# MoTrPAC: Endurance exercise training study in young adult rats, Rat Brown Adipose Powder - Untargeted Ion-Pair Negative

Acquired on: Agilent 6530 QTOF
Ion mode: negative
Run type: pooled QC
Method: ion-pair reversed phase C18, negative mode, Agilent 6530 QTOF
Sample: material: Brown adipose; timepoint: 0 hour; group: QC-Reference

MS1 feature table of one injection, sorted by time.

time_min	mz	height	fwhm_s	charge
2.21	491.132	5.8e3	9	-
2.21	497.150	5.0e3	9	-
2.21	356.029	4.5e3	10	-
2.21	536.205	3.4e3	6	-
2.21	429.097	3.2e3	8	-
2.21	480.202	3.2e3	5	-
2.21	405.104	2.9e3	7	-
2.21	562.205	2.9e3	8	-
2.21	436.242	2.8e3	5	-
2.21	573.136	2.7e3	9	-
2.21	473.062	2.4e3	21	-
2.21	644.207	2.3e3	6	-
2.21	360.136	2.3e3	5	-
2.21	293.091	2.1e3	19	-
2.21	598.135	2.1e3	4	-
2.21	586.189	2.0e3	4	-
2.21	512.226	1.9e3	4	-
2.21	440.030	1.9e3	9	-
2.21	609.070	1.9e3	11	-
2.23	409.129	7.3e3	9	-
2.23	365.169	7.2e3	7	-
2.23	289.184	6.7e3	7	-
2.23	486.221	4.8e3	6	-
2.23	459.117	4.7e3	9	-
2.23	568.225	4.1e3	7	-
2.23	342.173	3.1e3	6	-
2.23	392.152	3.0e3	7	-
2.23	530.183	2.7e3	7	-
2.23	492.240	2.6e3	6	-
2.23	215.065	2.4e3	6	-
2.23	271.099	2.2e3	9	-
2.23	202.048	2.2e3	8	-
2.23	310.150	2.2e3	7	-
2.23	421.166	2.2e3	7	-
2.23	618.217	2.1e3	5	-
2.23	354.084	2.1e3	8	-
2.23	519.132	2.0e3	9	-
2.23	433.121	1.9e3	6	-
2.24	427.101	3.8e3	7	-
2.24	476.076	3.4e3	23	-
